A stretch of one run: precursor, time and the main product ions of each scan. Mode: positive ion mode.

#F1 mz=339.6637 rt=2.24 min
235.0820 | 100
304.1034 | 51
190.0606 | 36
322.1136 | 28
110.0715 | 23
217.0742 | 18
180.0767 | 17
134.0712 | 15
294.1198 | 14
236.0848 | 14
305.1055 | 11
165.0772 | 10
84.0466 | 10
193.0713 | 10

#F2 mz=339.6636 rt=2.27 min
235.0828 | 100
304.1023 | 36
190.0609 | 27
322.1154 | 26
110.0727 | 25
180.0771 | 19
218.0538 | 18
193.0719 | 15
294.1203 | 15
217.0723 | 13
207.0855 | 13
236.0844 | 12
189.0786 | 11
165.0748 | 10

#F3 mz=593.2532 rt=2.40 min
593.2545 | 100
522.2134 | 23
138.0558 | 11
173.1279 | 8
203.1019 | 8
133.0605 | 8
110.0730 | 6
219.0796 | 6
129.1006 | 6
523.2217 | 6
202.0507 | 5
277.0819 | 5
379.1622 | 5
261.1228 | 5

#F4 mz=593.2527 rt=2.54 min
593.2524 | 100
522.2170 | 37
523.2116 | 14
379.1557 | 10
549.2259 | 9
187.1071 | 8
104.0545 | 7
244.1298 | 7
213.1199 | 6
478.1833 | 6
138.0559 | 6
308.1619 | 5
563.2434 | 5
349.1530 | 5

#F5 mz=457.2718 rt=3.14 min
181.1002 | 100
209.0954 | 71
169.1364 | 54
199.1106 | 47
231.1733 | 27
197.1318 | 24
227.1062 | 15
280.1689 | 13
328.2265 | 13
182.1032 | 12
102.0575 | 9
210.0984 | 8
226.1222 | 8
200.1144 | 7

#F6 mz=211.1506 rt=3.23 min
138.1317 | 100
211.1498 | 89
114.0946 | 74
154.0784 | 71
98.0633 | 59
183.1538 | 34
153.0707 | 18
127.0902 | 11
194.1231 | 10
155.1599 | 10
125.0760 | 10
155.0817 | 9
110.0632 | 9
195.0980 | 9

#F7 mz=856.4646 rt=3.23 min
643.3475 | 100
284.1324 | 62
397.2190 | 54
644.3497 | 30
856.4647 | 29
496.2899 | 23
369.2232 | 19
610.3349 | 12
398.2208 | 10
186.1288 | 9
709.4058 | 9
155.0865 | 8
645.3518 | 8
285.1346 | 6

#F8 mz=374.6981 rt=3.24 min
244.1723 | 100
167.0863 | 94
185.0978 | 51
147.1163 | 46
217.1390 | 42
130.0904 | 26
129.1060 | 25
226.1609 | 21
120.0842 | 21
233.1023 | 19
245.1756 | 15
122.0634 | 12
140.0755 | 12
84.0835 | 11

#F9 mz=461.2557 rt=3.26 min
229.1618 | 100
157.1022 | 46
205.1065 | 25
183.1548 | 13
230.1647 | 12
101.0740 | 6
120.0848 | 5
211.1491 | 5
104.0563 | 5
206.1076 | 4
158.1060 | 4
217.1402 | 4
160.0835 | 3
89.0634 | 3

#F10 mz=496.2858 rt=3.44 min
183.1534 | 100
266.1187 | 86
351.2090 | 77
183.0804 | 16
238.1229 | 13
352.2109 | 12
267.1210 | 12
184.1561 | 11
169.0640 | 9
211.1479 | 9
379.2039 | 6
328.2285 | 4
240.1743 | 3

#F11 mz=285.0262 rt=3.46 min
108.0469 | 100
92.0516 | 53
156.0148 | 49
110.0726 | 28
178.1369 | 12
223.1605 | 10
109.0498 | 9
130.0190 | 8
120.0840 | 7
130.0679 | 5
116.0735 | 5
80.0511 | 4
158.0098 | 4
132.0170 | 4

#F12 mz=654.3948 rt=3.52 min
427.2634 | 100
326.2130 | 38
229.1592 | 26
211.1489 | 23
428.2659 | 22
330.2082 | 17
200.1437 | 15
183.1528 | 13
308.2025 | 11
216.1020 | 11
327.2168 | 9
325.1929 | 9
556.2843 | 8
244.1335 | 8

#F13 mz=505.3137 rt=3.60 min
229.1603 | 100
136.0793 | 35
249.1651 | 14
230.1632 | 12
183.1535 | 7
86.0988 | 4
390.1897 | 3
120.0829 | 3

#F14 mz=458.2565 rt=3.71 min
229.1575 | 100
120.0835 | 98
86.0989 | 83
199.1824 | 72
263.1383 | 68
110.0739 | 67
217.1363 | 65
244.1703 | 59
129.1043 | 57
201.1310 | 56
136.0798 | 55
244.1353 | 51
129.0699 | 50
121.0868 | 48

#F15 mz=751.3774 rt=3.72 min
489.2418 | 100
751.3768 | 87
263.1433 | 86
261.1277 | 65
326.1765 | 59
233.1322 | 38
166.0889 | 35
360.1971 | 34
197.1318 | 31
490.2436 | 30
169.1365 | 29
136.0778 | 24
461.2455 | 20
209.0950 | 20

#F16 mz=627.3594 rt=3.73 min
383.2345 | 100
229.1589 | 95
360.1981 | 37
286.1809 | 36
155.0844 | 29
217.1375 | 24
384.2384 | 21
263.1426 | 20
627.3578 | 16
245.1317 | 15
230.1617 | 12
337.2291 | 10
530.3055 | 8
183.1519 | 8

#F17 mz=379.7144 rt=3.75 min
217.1379 | 100
245.1326 | 40
120.0831 | 32
227.1072 | 30
199.1116 | 30
143.1210 | 25
171.1160 | 21
229.1212 | 21
183.1159 | 20
268.1696 | 19
118.0887 | 19
169.1010 | 15
218.1402 | 14
141.1051 | 13

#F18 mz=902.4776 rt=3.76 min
440.2570 | 100
229.1585 | 98
212.1066 | 47
350.1398 | 32
902.4753 | 31
441.2598 | 27
674.3280 | 14
463.2258 | 14
435.2296 | 13
184.1104 | 13
360.1983 | 12
230.1615 | 11
120.0820 | 10
167.0858 | 9

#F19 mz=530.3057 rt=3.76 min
229.1588 | 100
155.0847 | 43
302.1546 | 17
127.0889 | 13
230.1618 | 13
169.1363 | 10
217.1379 | 9
120.0829 | 8
530.3054 | 8
286.1793 | 7
183.1524 | 6
245.1333 | 6
383.2340 | 6
263.1430 | 5

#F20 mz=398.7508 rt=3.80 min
199.0954 | 100
129.1061 | 48
243.1877 | 27
227.0913 | 21
115.0890 | 20
102.0578 | 17
84.0834 | 16
86.1005 | 16
200.0977 | 13
356.1342 | 10
357.1363 | 8
201.0936 | 8
116.0736 | 7
242.1915 | 7

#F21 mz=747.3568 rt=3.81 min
244.1721 | 100
747.3571 | 83
357.1204 | 30
226.1605 | 13
245.1753 | 13
147.1169 | 10
129.1064 | 8
229.1605 | 7
232.0706 | 6
358.1216 | 6
217.1388 | 5
329.1241 | 5
504.1915 | 4
488.2971 | 3

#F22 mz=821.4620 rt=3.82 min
215.1459 | 100
437.2145 | 84
169.1381 | 59
409.2180 | 48
338.1435 | 44
272.1674 | 43
550.3001 | 30
385.2538 | 29
229.1607 | 27
607.3236 | 27
438.2149 | 25
581.3792 | 21
197.1344 | 18
155.0864 | 17

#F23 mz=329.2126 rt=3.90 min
171.1544 | 100
199.1512 | 67
263.1465 | 34
120.0846 | 34
197.1335 | 17
116.0758 | 13
95.0179 | 12
166.0937 | 10
182.0907 | 10
86.0986 | 9
263.1853 | 8
199.1006 | 8
169.1397 | 8
172.1552 | 8

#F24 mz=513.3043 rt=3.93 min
245.1239 | 100
120.0847 | 41
342.1927 | 40
455.2800 | 35
171.1551 | 29
217.1406 | 26
195.1197 | 18
427.2821 | 17
472.3065 | 17
358.2247 | 15
126.0586 | 11
343.1948 | 11
456.2808 | 11
246.1290 | 10

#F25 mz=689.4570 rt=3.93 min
229.1630 | 100
223.1629 | 48
251.1583 | 47
689.4564 | 32
439.3052 | 23
110.0756 | 21
211.1514 | 16
230.1653 | 15
461.3012 | 14
183.1561 | 12
440.3077 | 8
491.2486 | 7
462.3061 | 5
252.1605 | 5

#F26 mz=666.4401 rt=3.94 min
326.2180 | 100
229.1613 | 45
228.1417 | 20
327.2203 | 18
439.3037 | 17
211.1510 | 10
201.1447 | 9
230.1654 | 8
195.1200 | 8
664.3361 | 7
200.1465 | 6
183.1560 | 6
663.3342 | 6
257.1377 | 6

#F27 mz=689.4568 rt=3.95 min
229.1625 | 100
251.1583 | 48
223.1632 | 35
689.4552 | 27
439.3058 | 18
110.0754 | 16
461.3002 | 14
183.1553 | 12
230.1658 | 11
211.1508 | 9
178.1404 | 8
252.1604 | 6
440.3066 | 6
342.2510 | 5

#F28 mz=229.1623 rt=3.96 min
214.0636 | 100
182.0894 | 38
181.0815 | 24
215.0669 | 21
173.0338 | 12
170.0889 | 9
154.0709 | 8
216.0580 | 7
169.0821 | 7
213.0549 | 6
154.1641 | 5
179.0644 | 4
105.0738 | 3

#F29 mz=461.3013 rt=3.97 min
229.1620 | 100
110.0757 | 82
263.1491 | 72
193.1012 | 62
116.0754 | 52
147.1178 | 42
217.1393 | 40
223.1619 | 38
235.1220 | 38
360.1992 | 37
129.1074 | 34
130.0906 | 33
230.1649 | 33
245.1385 | 31

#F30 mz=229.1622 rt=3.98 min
214.0627 | 100
182.0899 | 32
215.0658 | 28
181.0823 | 21
213.0520 | 13
154.0701 | 10
114.0961 | 10
182.1606 | 9
170.0917 | 7
173.0337 | 7
216.0577 | 6
110.0743 | 5
125.0794 | 5
199.0994 | 5

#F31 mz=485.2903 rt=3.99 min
201.1444 | 100
132.0858 | 96
229.1409 | 56
241.1631 | 45
257.1373 | 37
202.1499 | 16
116.0751 | 16
183.1573 | 14
133.0874 | 14
110.0749 | 12
230.1435 | 10
129.1097 | 10
388.2343 | 10
244.1341 | 8

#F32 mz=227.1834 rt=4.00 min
114.0951 | 100
214.0630 | 100
154.1630 | 78
182.1600 | 52
182.0885 | 44
86.0991 | 35
181.0810 | 27
227.1846 | 25
154.0710 | 22
213.0546 | 19
112.1158 | 19
215.0666 | 18
113.0365 | 17
98.1023 | 17

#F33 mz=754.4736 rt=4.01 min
360.2034 | 100
296.2064 | 31
197.1352 | 25
263.1476 | 23
361.2065 | 22
754.4718 | 12
395.2774 | 12
169.1395 | 9
297.2099 | 6
367.2826 | 4
492.3325 | 4
459.2748 | 4
396.2811 | 3
264.1492 | 3

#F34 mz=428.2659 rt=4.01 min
298.1853 | 100
197.1354 | 93
397.2563 | 66
263.1465 | 58
199.1149 | 55
169.1399 | 50
171.1185 | 38
280.1733 | 34
296.2056 | 33
398.2590 | 20
369.2610 | 16
299.1862 | 16
379.2436 | 14
181.1039 | 14

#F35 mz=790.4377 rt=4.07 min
383.2400 | 100
229.1615 | 93
790.4382 | 88
360.2042 | 40
245.1365 | 31
155.0874 | 28
244.1383 | 27
286.1866 | 26
233.1372 | 25
326.2173 | 24
530.3169 | 22
361.2055 | 21
384.2432 | 20
558.3103 | 19

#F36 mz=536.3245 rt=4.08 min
229.1623 | 100
326.2172 | 74
327.2198 | 17
230.1649 | 13
183.1187 | 11
126.0594 | 6
195.1188 | 5
328.2213 | 3
167.1234 | 3

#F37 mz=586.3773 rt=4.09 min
473.2904 | 100
183.1557 | 73
211.1509 | 63
229.1603 | 39
474.2924 | 23
376.2351 | 22
326.2173 | 19
126.0601 | 18
263.1474 | 17
360.2034 | 15
586.3791 | 15
195.1192 | 13
308.2082 | 12
212.1518 | 11

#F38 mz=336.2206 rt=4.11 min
120.0849 | 100
171.1548 | 34
217.1401 | 21
199.1502 | 18
98.0632 | 16
126.0597 | 15
195.1187 | 15
167.1232 | 12
103.0571 | 12
121.0880 | 11
86.0993 | 8
182.1240 | 8
169.1382 | 7
132.1068 | 6

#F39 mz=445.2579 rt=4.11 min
136.0803 | 100
229.1621 | 58
217.1407 | 44
155.0864 | 39
235.1514 | 31
245.1360 | 29
383.2410 | 25
286.1858 | 21
127.0911 | 16
399.2123 | 13
120.0854 | 10
218.1432 | 10
183.1555 | 9
263.1468 | 9

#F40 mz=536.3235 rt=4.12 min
229.1620 | 100
326.2179 | 79
327.2193 | 15
230.1634 | 14
195.1188 | 10
183.1197 | 8
126.0580 | 8
110.0738 | 5
213.1286 | 4
308.1695 | 4
183.1555 | 4
136.0791 | 4
167.1218 | 3

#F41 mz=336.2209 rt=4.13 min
120.0850 | 100
171.1546 | 40
98.0630 | 24
217.1408 | 21
195.1194 | 18
199.1508 | 16
103.0575 | 16
126.0592 | 13
121.0882 | 12
86.0991 | 11
167.1235 | 11
197.1342 | 10
182.1228 | 8
245.1360 | 8

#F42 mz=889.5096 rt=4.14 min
383.2410 | 100
627.3690 | 37
229.1625 | 31
889.5071 | 25
384.2438 | 18
286.1848 | 12
217.1404 | 11
628.3727 | 11
263.1467 | 11
245.1360 | 10
360.2030 | 9
399.2144 | 6
230.1651 | 4
235.1514 | 4

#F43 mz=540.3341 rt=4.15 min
229.1628 | 100
326.2155 | 95
327.2170 | 25
181.1037 | 23
183.1568 | 22
230.1650 | 19
217.1388 | 19
110.0741 | 19
147.0832 | 17
120.0847 | 16
195.1176 | 15
116.0750 | 14
247.1625 | 14
188.0804 | 13

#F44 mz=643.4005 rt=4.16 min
229.1614 | 100
217.1397 | 44
268.1736 | 17
387.2502 | 16
230.1651 | 13
155.0853 | 12
266.1231 | 11
274.1635 | 11
245.1364 | 9
415.2469 | 9
183.1561 | 9
302.1584 | 7
385.1983 | 7
643.3969 | 7

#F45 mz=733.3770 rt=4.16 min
217.1404 | 100
245.1351 | 78
360.2035 | 65
136.0799 | 55
471.2365 | 28
229.1624 | 27
263.1470 | 26
211.1504 | 26
215.1457 | 21
218.1427 | 20
326.2152 | 19
116.0741 | 19
183.1567 | 18
406.2180 | 18

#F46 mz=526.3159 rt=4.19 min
215.1446 | 100
171.0951 | 87
227.1607 | 87
395.2394 | 51
312.1775 | 40
181.1021 | 36
284.1812 | 31
158.0882 | 30
413.2283 | 27
144.0835 | 25
526.3162 | 22
396.2382 | 20
229.1607 | 18
268.1525 | 16

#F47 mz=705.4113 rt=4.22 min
507.2696 | 100
360.2000 | 75
263.1453 | 35
508.2713 | 34
217.1373 | 23
361.2030 | 19
410.2158 | 16
245.1344 | 13
126.0575 | 12
120.0834 | 12
229.1593 | 12
195.1163 | 10
211.1473 | 10
326.2119 | 9

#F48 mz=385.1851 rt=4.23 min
385.1852 | 100
110.0730 | 26
205.1355 | 25
156.0819 | 23
255.1187 | 23
120.0852 | 22
184.0773 | 17
367.1730 | 17
178.1257 | 17
237.1417 | 16
183.0973 | 16
185.1668 | 15
213.1640 | 15
296.2028 | 14

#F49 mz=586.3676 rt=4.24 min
263.1431 | 100
211.1484 | 41
183.1530 | 27
264.1455 | 15
229.1597 | 13
586.3646 | 11
473.2853 | 11
324.2310 | 9
376.2255 | 9
360.1955 | 8
296.1099 | 7
116.0734 | 6
86.0968 | 6
212.1511 | 6

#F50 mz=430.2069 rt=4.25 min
174.0620 | 100
229.1595 | 78
202.0575 | 19
183.1515 | 17
158.0870 | 17
254.0939 | 16
230.1612 | 15
126.0561 | 14
197.1324 | 13
227.1571 | 12
120.0822 | 12
138.0579 | 12
175.0646 | 12
298.1755 | 11

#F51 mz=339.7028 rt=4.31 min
212.1201 | 100
185.1081 | 32
325.2030 | 23
116.0709 | 21
213.1209 | 19
195.0918 | 18
110.0719 | 10
223.0879 | 10
197.1046 | 9
167.0615 | 6
240.1127 | 6
120.0805 | 5
209.1059 | 5
183.0921 | 5

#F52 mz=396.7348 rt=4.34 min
382.1719 | 100
171.1479 | 53
395.1306 | 48
235.1057 | 44
110.0724 | 38
377.2186 | 37
188.0676 | 33
299.1536 | 33
155.0834 | 32
238.1266 | 30
109.0741 | 28
199.1469 | 27
334.1749 | 27
197.0985 | 27

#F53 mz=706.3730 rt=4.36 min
199.0905 | 100
356.1271 | 56
270.1630 | 50
227.0854 | 49
159.0919 | 46
427.2004 | 24
229.1559 | 23
360.1924 | 23
298.1570 | 20
441.2119 | 16
272.1725 | 16
129.1055 | 15
706.3756 | 15
244.1268 | 15

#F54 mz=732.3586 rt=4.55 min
229.1565 | 100
732.3602 | 68
129.1094 | 42
360.1974 | 37
244.1322 | 36
723.8577 | 36
730.3470 | 34
130.0685 | 33
230.1562 | 33
215.1385 | 31
598.3169 | 29
121.0833 | 28
229.1148 | 27
261.1221 | 27

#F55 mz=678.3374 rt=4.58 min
325.1421 | 100
211.1446 | 67
353.1361 | 55
183.1505 | 44
326.2104 | 33
116.0715 | 23
229.1546 | 20
326.1446 | 18
258.0629 | 17
450.1916 | 14
184.1529 | 11
430.1928 | 10
327.2137 | 10
451.1910 | 9

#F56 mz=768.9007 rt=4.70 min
395.2165 | 100
423.2024 | 33
396.2172 | 30
284.1163 | 22
424.2031 | 19
197.1313 | 19
227.1095 | 18
230.1174 | 17
244.1260 | 17
183.1498 | 15
229.1586 | 15
359.1638 | 15
130.0649 | 14
159.0913 | 14

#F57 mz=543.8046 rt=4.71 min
229.1562 | 100
116.0724 | 66
283.1113 | 55
233.1405 | 46
217.1343 | 42
183.1512 | 40
505.2545 | 38
120.0838 | 37
261.1343 | 33
110.0717 | 33
263.1367 | 31
393.1877 | 30
541.2783 | 30
155.0845 | 30

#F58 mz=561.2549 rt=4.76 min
525.2619 | 100
561.2562 | 83
525.7641 | 53
441.2165 | 51
475.7218 | 37
229.1578 | 36
441.7211 | 35
395.1984 | 31
263.1389 | 30
129.1065 | 30
526.2592 | 29
511.7240 | 27
430.1867 | 26
360.1980 | 23

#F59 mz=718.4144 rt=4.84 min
326.2092 | 100
229.1556 | 50
365.2183 | 44
393.2128 | 18
327.2131 | 12
366.2160 | 10
490.2634 | 9
360.1863 | 9
199.1154 | 8
320.2016 | 8
215.1433 | 8
330.1721 | 7
366.2780 | 7
297.1476 | 7

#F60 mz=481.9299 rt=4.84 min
199.0915 | 100
324.1372 | 92
306.1293 | 61
129.1016 | 50
219.0591 | 48
102.0535 | 47
141.0987 | 45
170.0565 | 44
181.0969 | 43
110.0726 | 40
318.1581 | 39
157.0631 | 38
345.1816 | 37
113.1146 | 35

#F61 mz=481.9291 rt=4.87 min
199.0889 | 100
159.0930 | 76
356.1251 | 67
324.1349 | 62
84.0820 | 55
172.0953 | 49
186.1137 | 41
116.0708 | 40
133.0631 | 38
256.1419 | 37
129.1045 | 36
248.0854 | 36
132.0820 | 36
86.0948 | 34

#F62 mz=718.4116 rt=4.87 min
326.2082 | 100
229.1548 | 45
327.2107 | 39
365.2174 | 33
393.2186 | 28
110.0746 | 25
356.1228 | 25
394.2120 | 23
260.1886 | 22
263.1032 | 22
167.0777 | 22
252.1341 | 21
183.1158 | 19
196.0321 | 18

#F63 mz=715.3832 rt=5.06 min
360.1936 | 100
283.1477 | 85
263.1442 | 54
229.1353 | 40
310.1937 | 35
285.1631 | 33
361.1970 | 31
311.1461 | 29
197.1693 | 27
328.2092 | 27
338.1912 | 23
331.1553 | 20
284.1488 | 19
697.3666 | 18

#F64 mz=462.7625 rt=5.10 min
110.0717 | 100
197.1069 | 48
325.1606 | 45
353.1543 | 42
266.1263 | 38
179.0956 | 28
155.0964 | 24
186.1163 | 24
307.1593 | 24
115.0852 | 23
172.0987 | 22
167.0960 | 22
193.1008 | 21
280.2321 | 21

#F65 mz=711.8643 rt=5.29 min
281.1334 | 100
309.1303 | 40
282.1359 | 30
438.1703 | 16
159.0928 | 13
225.0710 | 13
214.0537 | 11
310.1341 | 9
311.1250 | 9
283.1337 | 8
213.0688 | 8
439.1749 | 7
130.0665 | 7
196.0449 | 7

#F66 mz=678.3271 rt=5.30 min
325.1305 | 100
183.1516 | 62
211.1465 | 53
353.1259 | 49
326.2103 | 24
258.0520 | 22
326.1350 | 15
229.1554 | 13
450.1790 | 12
184.1535 | 11
354.1280 | 11
240.0408 | 9
116.0711 | 8
563.2668 | 6

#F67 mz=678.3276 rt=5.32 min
325.1300 | 100
353.1251 | 83
211.1453 | 66
183.1515 | 64
450.1807 | 26
258.0535 | 25
326.1354 | 25
116.0703 | 19
212.1475 | 19
326.2085 | 17
240.0399 | 15
184.1554 | 10
354.1298 | 9
373.8580 | 7

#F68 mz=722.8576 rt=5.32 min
281.1346 | 100
199.0905 | 58
309.1213 | 37
159.0941 | 32
299.1160 | 29
401.1756 | 27
205.1000 | 26
722.8588 | 26
356.1370 | 23
574.2912 | 23
86.0966 | 23
109.1067 | 21
111.9810 | 20
171.0760 | 20

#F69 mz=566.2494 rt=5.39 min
271.2273 | 100
272.2290 | 39
155.0102 | 16
291.0007 | 14
309.0115 | 12
253.0510 | 12
234.9797 | 11
264.1093 | 9
227.0524 | 9
198.0549 | 8
327.0301 | 8
169.0986 | 7
240.2339 | 7
254.0631 | 7

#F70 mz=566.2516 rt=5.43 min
271.2318 | 100
116.0733 | 43
272.2311 | 34
436.7512 | 30
93.0477 | 30
435.6552 | 28
447.4213 | 28
173.0236 | 27
112.0896 | 27
370.6705 | 26
388.7151 | 26
189.8070 | 25
124.0829 | 25
197.0862 | 25

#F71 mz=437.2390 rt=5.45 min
437.2376 | 100
129.1053 | 22
116.0746 | 20
274.1220 | 15
86.0989 | 13
128.9614 | 13
291.8641 | 13
160.0707 | 12
211.1514 | 12
171.1002 | 12
154.0890 | 12
215.0883 | 12
220.1465 | 12
160.9838 | 11

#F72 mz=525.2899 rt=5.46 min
525.2888 | 100
129.1008 | 21
110.0722 | 18
172.0999 | 17
280.1532 | 17
271.2289 | 16
295.0821 | 15
215.1365 | 14
295.1122 | 12
202.0226 | 12
345.0295 | 12
124.0364 | 12
390.2345 | 11
84.0459 | 11

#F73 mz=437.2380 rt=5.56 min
437.2392 | 100
183.1509 | 16
172.1018 | 12
86.0976 | 11
214.0587 | 11
127.0388 | 11
84.0606 | 11
216.1978 | 11
202.1360 | 9
153.0194 | 9
310.3506 | 9
378.0903 | 9
265.1026 | 9
314.0032 | 9

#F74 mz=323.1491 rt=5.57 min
323.1513 | 100
167.0648 | 17
277.0957 | 16
265.1058 | 15
278.0231 | 13
124.0742 | 13
233.0754 | 12
303.2203 | 12
308.0364 | 12
233.1131 | 11
97.0709 | 11
229.0341 | 11
105.0710 | 11
141.1441 | 11

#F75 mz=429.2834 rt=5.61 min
429.2853 | 100
133.0648 | 21
110.0713 | 10
97.0298 | 8
289.0187 | 7
220.9585 | 6
199.0980 | 6
97.9916 | 6
411.6818 | 6
151.0805 | 6
160.0974 | 6
282.2294 | 6
137.9202 | 6
114.0555 | 6

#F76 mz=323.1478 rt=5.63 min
323.1481 | 100
251.1235 | 42
110.0701 | 25
252.1317 | 17
317.0983 | 16
303.1403 | 12
84.0787 | 11
125.1102 | 11
155.0174 | 11
235.0732 | 11
213.8860 | 11
169.0264 | 10
132.0817 | 10
171.1106 | 10

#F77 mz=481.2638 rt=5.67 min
481.2585 | 100
129.1045 | 23
185.0501 | 19
251.1629 | 17
110.0711 | 17
199.0938 | 16
441.2241 | 16
290.1313 | 15
172.0966 | 13
197.1308 | 13
160.0092 | 13
479.2547 | 12
81.0444 | 12
172.1261 | 11

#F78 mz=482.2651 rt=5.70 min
482.2672 | 100
254.1027 | 46
84.0804 | 33
280.1527 | 33
158.0800 | 33
281.0880 | 27
173.0975 | 26
356.1354 | 26
285.1528 | 25
331.1194 | 25
171.1000 | 24
295.1609 | 24
428.9965 | 22
130.0574 | 21

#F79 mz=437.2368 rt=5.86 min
437.2389 | 100
211.1493 | 17
212.0871 | 15
249.1131 | 13
237.1136 | 13
130.0884 | 12
129.1117 | 12
345.2263 | 11
303.1282 | 10
111.0777 | 10
225.0772 | 10
87.0445 | 10
256.9901 | 10
326.2035 | 9

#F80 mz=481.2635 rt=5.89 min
481.2652 | 100
172.0986 | 36
254.0984 | 24
226.1556 | 12
249.1116 | 11
194.0813 | 10
167.0793 | 9
391.1376 | 9
174.1168 | 8
182.0451 | 8
255.1084 | 8
130.1041 | 8
163.0867 | 8
323.1246 | 8

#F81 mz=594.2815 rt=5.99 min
299.2587 | 100
300.2643 | 38
155.0128 | 36
234.9773 | 21
291.0071 | 18
173.0277 | 14
346.9414 | 13
360.2401 | 13
571.9689 | 13
428.2154 | 13
345.1702 | 13
216.0662 | 12
299.3076 | 12
405.0737 | 12

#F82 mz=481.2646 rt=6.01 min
481.2652 | 100
254.1014 | 22
172.0950 | 22
283.0863 | 14
325.2230 | 13
253.1583 | 10
115.0576 | 10
199.0909 | 10
282.0259 | 9
440.2108 | 9
112.0856 | 9
112.1087 | 9
139.1110 | 9
286.1670 | 9

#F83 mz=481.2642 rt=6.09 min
481.2633 | 100
199.0892 | 18
195.0024 | 17
172.1005 | 16
479.2374 | 16
245.0672 | 8
267.0967 | 8
285.2449 | 8
358.1832 | 8
268.1178 | 7
197.1255 | 7
214.1421 | 7
72.0247 | 7
110.0713 | 7

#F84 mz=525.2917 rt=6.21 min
525.2911 | 100
337.1002 | 19
338.1106 | 17
183.1497 | 13
180.1109 | 9
135.0868 | 9
101.9525 | 9
189.1641 | 8
95.0874 | 8
291.1278 | 8
177.0527 | 8
189.0903 | 8
236.1076 | 8
393.1447 | 8

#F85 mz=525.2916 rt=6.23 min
525.2878 | 100
337.1067 | 13
227.0456 | 13
130.0868 | 11
296.0511 | 8
251.9423 | 8
338.1149 | 8
282.9716 | 8
337.2177 | 7
351.8091 | 7
113.0749 | 7
294.1206 | 7
281.1922 | 7
136.0800 | 7

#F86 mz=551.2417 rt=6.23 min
299.2599 | 100
155.0108 | 35
300.2624 | 31
234.9757 | 20
337.1056 | 14
213.1237 | 13
98.9833 | 13
291.0027 | 11
229.1522 | 11
309.0165 | 10
244.1658 | 9
293.2117 | 9
166.0653 | 9
296.1969 | 9

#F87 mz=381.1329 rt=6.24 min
381.1331 | 100
313.2053 | 11
149.0595 | 8
342.8257 | 7
256.0829 | 7
306.1418 | 7
190.9456 | 7
116.9868 | 7
111.0443 | 6
237.0740 | 6
93.0458 | 6
299.1463 | 6
193.0030 | 6
246.0361 | 6

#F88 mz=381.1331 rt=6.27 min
381.1328 | 100
319.0499 | 20
177.0485 | 18
219.1749 | 17
323.1534 | 17
125.0683 | 14
134.0632 | 14
96.0845 | 13
110.0703 | 13
83.9932 | 13
198.0283 | 13
298.0816 | 13
197.1286 | 12
202.1305 | 12

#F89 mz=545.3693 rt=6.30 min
545.3692 | 100
503.3142 | 6
335.1548 | 5
503.3598 | 4
288.2492 | 4
317.1357 | 3
433.6795 | 3
87.0483 | 3
285.1024 | 3
331.2001 | 3
205.1088 | 3
368.1385 | 3
437.1970 | 3
267.0483 | 3

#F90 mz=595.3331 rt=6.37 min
335.1529 | 100
353.1688 | 36
317.1409 | 33
291.2028 | 19
255.0654 | 18
355.2138 | 18
595.3313 | 17
354.1599 | 17
409.1627 | 16
443.1562 | 16
163.1502 | 15
496.7363 | 15
475.2867 | 15
301.1764 | 14

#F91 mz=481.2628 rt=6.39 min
481.2657 | 100
172.0995 | 13
173.0257 | 12
84.0479 | 8
84.0844 | 8
97.1024 | 8
310.1234 | 8
87.0502 | 8
349.6799 | 7
464.2365 | 7
155.0140 | 7
131.0310 | 7
149.0038 | 7
298.1263 | 7

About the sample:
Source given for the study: environmental samples
Mass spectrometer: maXis
Study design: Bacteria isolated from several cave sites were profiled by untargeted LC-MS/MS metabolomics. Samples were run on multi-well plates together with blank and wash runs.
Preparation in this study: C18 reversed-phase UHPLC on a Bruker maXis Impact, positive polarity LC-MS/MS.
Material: bacterial isolate
Setting: cave
Project: Cave Bacteria Metabolic Profiling
